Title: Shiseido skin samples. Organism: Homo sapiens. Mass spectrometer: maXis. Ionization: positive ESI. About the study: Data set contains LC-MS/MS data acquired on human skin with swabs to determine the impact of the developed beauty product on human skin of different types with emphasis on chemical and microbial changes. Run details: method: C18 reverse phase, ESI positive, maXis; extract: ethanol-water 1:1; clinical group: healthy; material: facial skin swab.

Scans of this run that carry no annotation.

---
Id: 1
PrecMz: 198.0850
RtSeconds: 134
Mz: [130.047,132.045,145.018,145.051,152.090,154.060,163.028,175.029,176.069,178.978,181.040,182.070,189.040,198.083]
RelativeIntensity: [3,5,4,7,2,11,3,3,17,4,2,3,5,100]

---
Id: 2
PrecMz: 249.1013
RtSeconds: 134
Mz: [97.027,99.047,122.032,139.045,145.050,153.051,163.029,183.055,189.045,189.061,230.023,233.086,234.073,249.101]
RelativeIntensity: [4,5,4,4,5,5,12,4,6,5,4,17,4,100]

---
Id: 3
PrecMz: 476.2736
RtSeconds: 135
Mz: [133.085,151.100,153.057,171.065,215.092,221.084,229.106,230.107,241.111,249.106,259.115,303.146,305.160,427.217]
RelativeIntensity: [33,11,10,18,33,9,27,10,14,16,58,38,11,100]

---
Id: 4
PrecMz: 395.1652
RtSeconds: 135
Mz: [239.150,253.031,254.916,255.887,286.328,288.896,309.178,335.217,351.126,377.321,386.893,393.074,393.175,395.162]
RelativeIntensity: [12,15,12,11,9,10,16,12,13,11,10,9,13,100]

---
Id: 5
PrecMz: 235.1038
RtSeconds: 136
Mz: [104.983,138.043,160.069,182.073,212.057,213.091,217.041,226.103,235.104]
RelativeIntensity: [2,7,7,26,10,10,9,10,100]

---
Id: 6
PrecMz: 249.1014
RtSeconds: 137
Mz: [122.028,145.031,149.060,159.051,163.030,166.044,167.048,168.131,180.057,209.042,225.065,227.087,233.088,249.099]
RelativeIntensity: [6,5,5,5,9,5,5,6,6,5,5,5,13,100]

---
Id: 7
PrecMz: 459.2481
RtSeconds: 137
Mz: [109.031,125.060,141.057,151.093,153.056,171.068,215.090,216.098,217.104,259.119,260.119,303.142,327.201,427.219]
RelativeIntensity: [18,21,52,16,50,39,69,20,23,100,33,90,45,29]

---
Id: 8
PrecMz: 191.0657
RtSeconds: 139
Mz: [86.096,87.994,116.018,124.018,138.034,143.995,147.036,162.009,162.807,168.956,178.999,181.005,191.066]
RelativeIntensity: [14,13,14,13,85,16,13,34,6,16,14,14,100]

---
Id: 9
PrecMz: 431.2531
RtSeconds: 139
Mz: [101.058,133.083,195.112,225.134,247.064,269.150,281.175,305.853,327.204,337.084,360.384,367.150,429.183,431.249]
RelativeIntensity: [12,15,12,13,23,19,12,20,28,17,20,13,14,100]

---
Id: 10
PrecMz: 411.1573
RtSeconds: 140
Mz: [117.092,189.045,212.130,233.074,251.077,277.098,321.122,365.149,365.199,366.152,366.212,367.165,370.889,409.190]
RelativeIntensity: [4,6,4,7,6,14,7,100,4,17,4,7,5,5]

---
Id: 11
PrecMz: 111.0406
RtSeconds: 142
Mz: [98.513]
RelativeIntensity: [100]

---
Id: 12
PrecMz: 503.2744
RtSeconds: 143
Mz: [133.087,141.055,153.055,171.067,197.081,215.090,241.109,259.118,273.137,303.145,304.147,347.170,471.239,472.247]
RelativeIntensity: [12,15,34,12,10,20,10,79,12,100,11,32,30,16]

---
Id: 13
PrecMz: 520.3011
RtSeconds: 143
Mz: [133.087,153.055,195.123,215.088,259.117,271.111,285.137,303.144,304.147,347.171,471.245,472.249,503.263,507.497]
RelativeIntensity: [14,15,13,13,75,32,15,94,20,69,100,34,15,20]

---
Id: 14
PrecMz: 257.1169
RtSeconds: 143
Mz: [163.027,167.065,177.005,182.066,189.077,198.083,204.084,213.083,214.989,219.044,226.088,235.102,239.152,257.115]
RelativeIntensity: [3,6,3,8,9,4,14,3,3,5,3,6,7,100]

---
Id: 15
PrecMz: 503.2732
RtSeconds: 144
Mz: [109.028,133.087,153.053,195.125,197.085,215.093,259.118,303.145,304.146,305.149,347.171,348.174,471.246,472.247]
RelativeIntensity: [14,13,20,12,14,28,79,100,13,11,60,11,30,11]

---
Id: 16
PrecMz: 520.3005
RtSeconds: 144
Mz: [153.058,197.082,215.093,241.115,259.117,271.115,303.146,304.150,347.173,348.174,471.248,472.254,503.265,520.296]
RelativeIntensity: [30,21,23,15,37,23,100,15,69,17,77,41,16,15]

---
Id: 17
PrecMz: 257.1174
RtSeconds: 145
Mz: [99.049,123.117,139.051,152.063,158.122,160.056,167.066,182.070,183.067,189.084,202.109,204.084,240.126,257.116]
RelativeIntensity: [4,4,4,6,4,15,4,11,5,13,5,15,4,100]

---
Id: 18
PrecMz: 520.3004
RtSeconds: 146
Mz: [153.057,195.128,215.096,271.110,304.147,347.168,396.717,409.179,431.160,435.241,443.844,471.235,472.235,507.487]
RelativeIntensity: [39,41,22,50,22,67,28,100,27,32,23,44,26,30]

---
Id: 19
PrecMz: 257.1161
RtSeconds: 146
Mz: [154.060,158.124,167.035,167.062,169.950,182.067,189.075,202.111,202.930,204.077,225.056,226.096,239.151,257.117]
RelativeIntensity: [9,7,11,13,1,19,16,11,5,15,9,4,13,100]

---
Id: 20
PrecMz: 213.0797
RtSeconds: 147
Mz: [134.059,134.976,143.138,147.042,149.941,158.973,160.045,179.000,182.057,196.028,198.945,205.014,206.018,213.078]
RelativeIntensity: [10,8,18,18,8,13,13,12,14,14,15,23,16,100]

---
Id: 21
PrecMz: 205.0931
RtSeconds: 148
Mz: [137.016,139.053,145.016,148.056,160.058,161.066,163.029,181.036,183.079,184.083,185.073,189.044,205.091]
RelativeIntensity: [1,3,1,1,1,19,1,2,31,1,1,3,100]

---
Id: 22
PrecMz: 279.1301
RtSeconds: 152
Mz: [104.031,135.119,144.913,145.050,161.071,182.071,190.048,204.080,220.933,226.096,257.114,261.034,263.091,279.131]
RelativeIntensity: [6,5,5,5,5,10,5,21,5,12,9,6,9,100]

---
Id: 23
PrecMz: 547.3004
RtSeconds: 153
Mz: [153.059,195.123,197.081,215.092,239.148,241.107,259.119,285.138,303.146,304.147,347.172,348.175,391.194,515.272]
RelativeIntensity: [19,14,12,23,15,40,34,19,53,17,100,19,58,25]

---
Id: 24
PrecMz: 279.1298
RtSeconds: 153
Mz: [115.110,133.048,162.967,182.069,184.041,189.072,226.105,249.067,250.083,252.903,257.117,260.908,270.042,272.928]
RelativeIntensity: [82,62,49,66,76,55,66,58,60,64,66,100,89,77]

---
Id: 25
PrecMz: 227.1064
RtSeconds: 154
Mz: [139.052,145.014,152.061,161.065,174.075,181.037,182.074,183.079,187.025,189.043,205.091,206.092,207.054,227.105]
RelativeIntensity: [1,1,1,9,2,1,1,8,1,3,18,1,3,100]

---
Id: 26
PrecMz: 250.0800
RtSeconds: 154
Mz: [98.975,107.049,110.978,115.078,133.049,184.060,185.044,193.063,200.999,202.060,219.019,223.008,231.028,250.079]
RelativeIntensity: [13,35,10,12,12,9,13,39,9,10,13,10,14,100]

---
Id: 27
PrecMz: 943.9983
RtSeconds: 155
Mz: [250.079,291.087,342.171,360.077,385.197,415.064,480.197,484.188,560.899,563.055,590.756,811.290,940.839,943.987]
RelativeIntensity: [10,9,10,10,12,10,11,11,10,9,11,11,16,100]

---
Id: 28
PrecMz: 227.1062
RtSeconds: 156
Mz: [133.091,152.059,161.064,174.077,181.040,183.079,189.042,204.907,205.091,207.054,225.066,227.104]
RelativeIntensity: [1,2,7,1,1,8,4,1,19,3,1,100]

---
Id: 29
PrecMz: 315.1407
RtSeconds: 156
Mz: [138.046,160.058,161.059,163.028,182.066,187.027,189.043,207.053,233.076,251.082,277.103,293.126,299.124,315.139]
RelativeIntensity: [2,2,2,2,2,2,2,3,3,3,2,4,10,100]

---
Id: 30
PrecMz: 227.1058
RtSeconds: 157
Mz: [133.098,139.050,161.062,166.959,167.077,177.052,184.971,189.044,196.063,202.977,205.090,218.099,225.068,227.105]
RelativeIntensity: [3,4,11,3,4,4,4,7,4,4,12,4,3,100]

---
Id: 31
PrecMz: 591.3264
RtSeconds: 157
Mz: [197.083,215.092,241.106,259.117,285.133,303.146,304.150,347.171,348.176,391.197,392.200,435.225,436.230,559.298]
RelativeIntensity: [14,14,34,25,11,44,10,81,21,100,17,37,12,25]

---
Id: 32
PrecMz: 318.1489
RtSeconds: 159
Mz: [133.086,151.093,160.039,169.058,195.152,223.083,291.097,293.919,300.908,308.908,310.899,316.140,316.213,318.148]
RelativeIntensity: [10,10,12,10,12,13,11,13,14,12,14,11,16,100]

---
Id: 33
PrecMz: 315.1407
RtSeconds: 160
Mz: [89.063,101.062,124.135,149.064,160.057,167.076,172.058,173.091,185.131,202.064,251.077,294.235,299.135,315.141]
RelativeIntensity: [18,14,15,13,11,12,14,14,14,17,12,13,28,100]

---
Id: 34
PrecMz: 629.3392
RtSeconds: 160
Mz: [226.089,328.029,333.031,368.169,374.028,419.217,499.051,521.891,541.282,551.539,557.933,604.108,616.765,629.336]
RelativeIntensity: [2,2,2,2,2,2,3,2,4,2,2,3,3,100]

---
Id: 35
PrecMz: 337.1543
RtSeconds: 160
Mz: [138.045,161.018,166.058,172.055,175.062,189.046,207.056,233.071,245.068,251.080,315.138,321.137,322.139,337.152]
RelativeIntensity: [2,2,5,2,2,6,3,9,2,6,4,4,4,100]

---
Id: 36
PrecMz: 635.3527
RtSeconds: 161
Mz: [133.086,153.055,197.081,241.107,259.117,285.132,303.146,347.171,348.175,391.198,392.198,435.225,479.252,603.324]
RelativeIntensity: [16,25,20,14,40,14,68,100,19,100,21,75,22,44]

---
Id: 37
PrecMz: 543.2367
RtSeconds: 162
Mz: [189.043,207.052,233.070,249.117,251.079,277.098,278.099,303.111,409.178,454.209,497.227,498.228,507.510,543.236]
RelativeIntensity: [4,4,14,5,5,11,4,4,7,4,100,21,3,5]

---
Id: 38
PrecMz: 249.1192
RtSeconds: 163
Mz: [161.066,171.033,171.084,183.077,189.043,189.092,196.088,204.074,205.091,207.060,225.061,227.107,233.067,249.117]
RelativeIntensity: [4,1,1,2,4,1,2,1,7,1,1,11,3,100]

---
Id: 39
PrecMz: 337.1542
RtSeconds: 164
Mz: [167.072,176.069,188.069,189.043,207.057,210.093,224.083,233.076,240.121,251.076,277.090,315.135,321.142,337.151]
RelativeIntensity: [4,3,4,4,5,4,4,4,3,3,4,5,13,100]

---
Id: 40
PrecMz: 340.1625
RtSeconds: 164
Mz: [101.062,127.023,133.089,153.056,178.119,182.065,187.088,239.146,241.109,267.028,283.178,290.087,320.105,328.921]
RelativeIntensity: [31,32,47,35,28,39,28,55,43,31,32,34,100,31]

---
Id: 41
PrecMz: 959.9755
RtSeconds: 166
Mz: [238.996,411.117,433.181,434.942,453.941,464.410,615.282,630.858,657.662,785.861,797.675,820.915,958.226,959.973]
RelativeIntensity: [10,5,12,10,7,7,11,5,12,12,14,19,8,100]

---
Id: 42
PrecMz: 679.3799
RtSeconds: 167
Mz: [153.055,241.108,259.121,303.146,329.158,347.170,391.199,392.198,435.223,436.223,479.250,480.253,523.274,647.345]
RelativeIntensity: [20,22,15,21,12,67,57,13,100,13,58,22,21,25]

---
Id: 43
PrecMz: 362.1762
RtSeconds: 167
Mz: [133.087,147.054,161.067,173.074,177.112,181.051,269.112,290.103,350.232,351.405,359.666,360.167,360.667,362.176]
RelativeIntensity: [10,6,7,5,7,8,6,6,6,6,10,44,18,100]

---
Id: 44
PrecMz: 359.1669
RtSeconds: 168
Mz: [89.058,126.045,160.060,189.045,195.115,219.082,231.049,240.091,261.134,317.085,337.147,337.655,341.102,359.165]
RelativeIntensity: [4,3,3,9,5,3,4,3,3,4,4,3,4,100]

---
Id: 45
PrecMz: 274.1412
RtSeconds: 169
Mz: [107.080,132.057,195.064,196.076,200.099,207.056,219.080,225.076,245.028,251.109,252.970,256.155,266.951,272.136]
RelativeIntensity: [73,64,34,55,38,35,54,100,59,43,41,74,59,66]

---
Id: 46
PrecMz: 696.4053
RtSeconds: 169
Mz: [109.027,259.115,285.137,303.151,329.161,391.192,435.226,437.240,479.252,480.256,524.284,567.298,647.347,696.399]
RelativeIntensity: [21,35,21,29,27,25,64,18,44,21,24,20,81,100]

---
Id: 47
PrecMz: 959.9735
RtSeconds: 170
Mz: [213.126,267.079,454.941,501.065,634.771,656.814,847.027,895.899,902.836,916.263,949.987,952.410,957.989,959.965]
RelativeIntensity: [12,9,11,11,10,10,9,12,9,13,12,10,10,100]

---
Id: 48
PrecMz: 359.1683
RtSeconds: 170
Mz: [87.037,106.054,112.044,151.099,163.103,195.125,206.917,217.099,239.157,257.008,290.903,343.671,353.169,359.165]
RelativeIntensity: [22,23,24,27,25,26,22,26,31,22,24,24,22,100]

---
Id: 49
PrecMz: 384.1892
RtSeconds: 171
Mz: [134.091,197.081,217.104,241.104,261.131,305.162,357.173,357.682,364.162,365.161,381.680,382.180,382.675,384.187]
RelativeIntensity: [3,3,2,2,4,3,3,3,2,2,9,11,3,100]

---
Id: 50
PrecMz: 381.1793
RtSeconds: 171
Mz: [89.058,121.038,133.085,161.064,173.076,217.106,233.069,277.096,303.138,305.157,347.179,363.151,379.210,381.177]
RelativeIntensity: [5,3,3,3,7,6,6,3,3,3,4,10,5,100]

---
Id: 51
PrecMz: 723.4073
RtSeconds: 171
Mz: [153.056,241.108,259.120,285.135,329.158,347.173,391.196,435.225,436.232,479.247,480.251,523.273,524.280,691.369]
RelativeIntensity: [21,50,31,56,18,62,100,73,24,76,20,89,25,48]

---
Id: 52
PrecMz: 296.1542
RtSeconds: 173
Mz: [89.060,133.087,181.050,183.077,193.065,203.106,207.092,220.103,267.111,273.126,286.066,287.158,294.149,296.153]
RelativeIntensity: [4,3,4,3,4,3,3,4,3,3,3,3,18,100]

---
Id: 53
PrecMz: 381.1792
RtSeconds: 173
Mz: [123.118,182.070,189.045,207.066,216.122,217.113,251.079,305.156,313.664,321.123,343.144,363.152,365.165,381.179]
RelativeIntensity: [9,10,6,6,6,7,7,6,6,8,6,8,11,100]

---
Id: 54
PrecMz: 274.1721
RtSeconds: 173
Mz: [89.059,131.073,133.085,146.093,147.063,151.039,155.100,177.114,199.011,211.074,230.134,232.086,234.952,239.147]
RelativeIntensity: [100,9,66,15,8,11,29,48,9,11,14,10,26,9]

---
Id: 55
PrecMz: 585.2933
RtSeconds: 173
Mz: [181.050,225.129,240.112,269.026,306.210,384.003,403.667,414.180,457.976,478.153,490.346,525.964,583.290,585.289]
RelativeIntensity: [2,2,2,2,2,2,3,3,2,2,2,2,8,100]

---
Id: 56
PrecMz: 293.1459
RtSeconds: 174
Mz: [89.060,133.090,138.063,181.050,188.105,189.044,207.056,218.094,233.072,249.132,271.132,277.095,286.159,293.143]
RelativeIntensity: [6,4,3,3,5,4,5,3,10,3,13,5,3,100]

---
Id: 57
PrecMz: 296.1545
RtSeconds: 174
Mz: [89.062,96.097,99.044,123.115,189.043,194.906,227.015,233.076,233.185,286.069,288.077,294.153,294.188,296.153]
RelativeIntensity: [13,14,9,12,12,13,9,15,12,14,11,13,9,100]

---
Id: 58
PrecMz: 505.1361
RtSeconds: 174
Mz: [197.077,204.076,220.031,226.174,230.923,256.966,355.106,423.185,443.164,454.929,465.975,480.164,498.513,505.133]
RelativeIntensity: [5,6,5,5,9,7,5,6,12,7,6,7,7,100]

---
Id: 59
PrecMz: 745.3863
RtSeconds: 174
Mz: [210.084,299.047,370.147,374.206,435.033,442.261,444.708,450.123,474.848,526.534,588.003,654.108,674.580,745.380]
RelativeIntensity: [13,10,12,9,12,9,11,11,9,10,9,15,10,100]

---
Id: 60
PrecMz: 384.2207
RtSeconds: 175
Mz: [89.060,109.027,133.089,151.099,153.058,177.115,195.124,221.151,239.148,242.112,303.146,327.195,347.178,361.190]
RelativeIntensity: [31,19,26,66,24,24,100,17,51,19,51,17,39,17]

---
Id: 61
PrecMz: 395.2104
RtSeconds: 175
Mz: [89.057,129.050,133.086,173.079,177.111,187.118,217.108,229.105,261.132,292.897,305.165,349.185,369.143,393.219]
RelativeIntensity: [22,19,20,46,29,18,46,25,100,24,18,31,21,28]

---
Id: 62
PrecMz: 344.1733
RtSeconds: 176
Mz: [123.079,133.087,201.068,220.017,221.125,254.138,255.144,296.093,303.084,326.018,326.155,327.181,333.927,344.174]
RelativeIntensity: [9,8,9,8,8,100,28,11,8,9,17,11,9,15]

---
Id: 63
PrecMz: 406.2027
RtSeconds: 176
Mz: [89.061,129.057,133.084,173.079,177.109,217.103,229.050,261.132,292.917,295.150,349.186,403.696,404.195,406.201]
RelativeIntensity: [3,2,4,2,2,3,2,5,2,2,5,6,7,100]

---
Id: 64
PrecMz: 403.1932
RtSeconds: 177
Mz: [89.059,160.060,173.096,182.071,215.080,217.102,233.069,239.148,243.940,259.118,347.171,349.185,379.703,403.192]
RelativeIntensity: [13,22,8,8,8,20,11,8,9,10,9,9,14,100]

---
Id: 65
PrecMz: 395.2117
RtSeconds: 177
Mz: [89.061,110.036,162.080,173.080,193.087,217.103,221.118,261.133,283.171,287.343,305.158,349.196,376.875,393.209]
RelativeIntensity: [29,29,40,39,69,30,33,100,55,30,35,30,37,52]

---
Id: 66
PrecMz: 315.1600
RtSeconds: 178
Mz: [89.061,133.084,149.067,161.061,166.095,183.076,188.105,205.095,218.100,233.068,249.118,271.130,293.142,315.157]
RelativeIntensity: [2,3,2,3,2,3,3,3,3,3,3,4,14,100]

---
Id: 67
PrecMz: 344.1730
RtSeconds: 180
Mz: [95.085,114.055,133.081,137.060,181.051,206.872,238.032,245.150,254.137,255.148,293.077,297.089,326.156,327.158]
RelativeIntensity: [10,9,8,21,8,10,8,8,100,18,10,9,8,14]

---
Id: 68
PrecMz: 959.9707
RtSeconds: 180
Mz: [248.948,255.107,397.044,563.006,667.100,673.331,728.921,762.500,770.076,784.903,911.495,922.018,958.008,959.962]
RelativeIntensity: [10,7,7,8,11,6,7,7,7,10,6,7,14,100]

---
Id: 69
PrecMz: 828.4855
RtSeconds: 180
Mz: [109.029,133.086,134.091,391.202,425.206,479.248,487.417,523.289,776.341,779.433,780.425,825.961,826.871,828.481]
RelativeIntensity: [45,45,46,35,30,77,38,65,36,36,33,38,32,100]

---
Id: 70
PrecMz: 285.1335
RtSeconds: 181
Mz: [147.112,156.102,193.094,210.960,241.045,241.153,243.913,247.098,264.908,266.000,267.083,267.151,283.174,285.131]
RelativeIntensity: [6,7,9,8,5,7,7,8,7,6,4,7,12,100]

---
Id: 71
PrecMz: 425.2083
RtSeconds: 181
Mz: [133.088,153.059,167.070,197.078,234.101,237.111,261.125,285.140,305.158,339.178,377.149,378.848,387.172,425.205]
RelativeIntensity: [62,34,91,57,36,32,60,36,100,40,32,35,32,81]

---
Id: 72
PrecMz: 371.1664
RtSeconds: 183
Mz: [163.029,201.082,233.074,263.145,277.100,278.832,312.871,321.128,336.104,338.179,347.129,348.161,348.663,365.087]
RelativeIntensity: [10,11,14,11,11,11,13,10,11,18,12,100,37,11]

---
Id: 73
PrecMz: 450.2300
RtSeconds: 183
Mz: [173.079,217.108,253.081,259.124,261.129,305.157,391.199,393.214,418.893,431.219,437.235,447.715,448.228,450.226]
RelativeIntensity: [4,4,4,4,19,11,4,4,5,6,5,12,9,100]

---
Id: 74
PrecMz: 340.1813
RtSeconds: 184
Mz: [89.057,182.048,219.082,224.990,226.058,267.058,268.983,274.178,286.905,302.959,320.243,322.124,338.178,340.178]
RelativeIntensity: [22,11,14,11,14,14,11,14,16,15,13,18,17,100]

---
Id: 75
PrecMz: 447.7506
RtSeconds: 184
Mz: [133.085,151.095,191.081,199.085,202.066,206.088,226.095,239.148,277.112,282.135,305.158,327.208,342.975,399.858]
RelativeIntensity: [48,52,44,39,43,47,49,68,40,39,100,53,42,46]

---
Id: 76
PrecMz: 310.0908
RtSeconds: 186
Mz: [135.041,158.994,167.068,205.088,205.984,207.104,218.003,245.100,272.080,277.070,286.069,296.099,300.899,310.093]
RelativeIntensity: [48,37,54,46,34,37,35,35,45,37,44,36,42,100]

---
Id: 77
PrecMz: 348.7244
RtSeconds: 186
Mz: [89.059,102.068,133.087,166.087,177.112,178.121,188.103,195.122,221.140,283.180,310.098,327.203,328.204,340.207]
RelativeIntensity: [86,10,100,7,63,5,6,12,39,13,7,6,6,17]

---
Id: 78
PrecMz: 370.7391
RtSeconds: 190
Mz: [89.060,133.086,144.076,166.089,177.113,195.119,199.126,210.117,221.140,239.148,265.167,283.174,327.200,362.224]
RelativeIntensity: [74,100,7,16,53,6,13,15,13,7,7,14,9,7]

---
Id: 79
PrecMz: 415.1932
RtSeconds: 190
Mz: [189.049,207.052,233.069,234.072,251.083,277.095,348.164,370.680,381.200,381.700,382.198,392.185,392.686,393.191]
RelativeIntensity: [9,10,18,9,18,15,6,5,21,21,11,100,35,14]

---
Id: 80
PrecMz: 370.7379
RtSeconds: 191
Mz: [89.062,133.086,137.058,177.115,182.937,220.921,221.138,239.151,243.149,254.139,283.174,309.139,311.206,337.883]
RelativeIntensity: [83,100,15,38,17,16,21,15,16,15,18,20,15,17]

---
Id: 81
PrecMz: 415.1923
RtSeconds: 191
Mz: [99.043,133.084,219.053,233.071,240.118,277.098,347.149,370.178,375.882,381.196,392.191,392.762,398.250,413.184]
RelativeIntensity: [21,25,27,32,40,21,25,26,22,38,100,29,22,33]

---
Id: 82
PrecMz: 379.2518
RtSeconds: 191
Mz: [89.057,107.070,133.084,135.114,177.124,178.120,195.864,196.082,219.109,262.119,270.954,290.113,363.307,375.221]
RelativeIntensity: [91,76,70,100,83,69,81,84,71,78,93,77,97,79]

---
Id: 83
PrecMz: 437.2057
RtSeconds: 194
Mz: [139.054,189.047,190.056,233.064,243.132,251.080,277.098,370.173,399.874,403.208,403.701,414.199,414.699,435.196]
RelativeIntensity: [21,22,13,22,11,20,33,11,12,12,21,100,42,15]

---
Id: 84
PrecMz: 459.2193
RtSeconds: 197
Mz: [189.044,207.054,218.096,233.072,234.068,251.081,262.126,277.099,392.190,425.223,425.726,426.226,436.215,436.716]
RelativeIntensity: [9,9,8,31,7,19,6,15,8,25,18,16,100,36]

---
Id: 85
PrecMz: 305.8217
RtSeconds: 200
Mz: [175.085,189.044,196.086,207.055,218.098,233.068,242.111,249.114,251.072,271.135,277.101,284.149,293.140,305.819]
RelativeIntensity: [7,21,29,13,17,14,7,13,9,9,28,8,11,100]

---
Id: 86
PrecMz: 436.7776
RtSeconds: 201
Mz: [89.083,131.106,133.121,155.142,177.160,178.166,217.167,221.194,239.210,243.213,265.234,283.249,397.353,428.376]
RelativeIntensity: [67,25,98,18,100,16,14,43,23,27,23,22,27,36]

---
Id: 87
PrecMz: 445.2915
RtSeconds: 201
Mz: [90.085,177.159,229.178,234.998,237.135,249.073,252.151,314.962,340.223,383.225,384.038,414.978,434.011,439.876]
RelativeIntensity: [66,100,80,79,95,87,91,82,70,86,74,72,72,97]

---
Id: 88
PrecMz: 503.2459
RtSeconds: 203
Mz: [189.093,207.110,233.133,251.148,262.194,277.167,458.351,469.370,469.872,470.376,472.378,480.365,480.869,481.371]
RelativeIntensity: [15,17,24,26,8,17,15,45,16,14,27,100,48,15]

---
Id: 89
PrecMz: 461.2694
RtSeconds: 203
Mz: [89.060,131.070,133.087,134.090,166.092,177.111,188.103,210.116,232.130,243.147,254.143,283.183,309.188,327.201]
RelativeIntensity: [83,10,100,13,27,57,17,21,11,9,10,19,9,13]

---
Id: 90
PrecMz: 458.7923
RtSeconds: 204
Mz: [89.061,103.041,117.087,133.085,166.085,177.116,188.096,210.116,276.157,327.807,360.876,361.396,397.235,450.786]
RelativeIntensity: [46,18,23,100,20,39,23,18,24,23,23,20,19,19]

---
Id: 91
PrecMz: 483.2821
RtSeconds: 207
Mz: [89.060,91.063,119.034,133.085,173.118,177.110,200.033,209.112,210.120,232.123,255.145,259.083,347.849,448.814]
RelativeIntensity: [48,20,20,100,19,60,17,19,25,22,16,17,18,21]
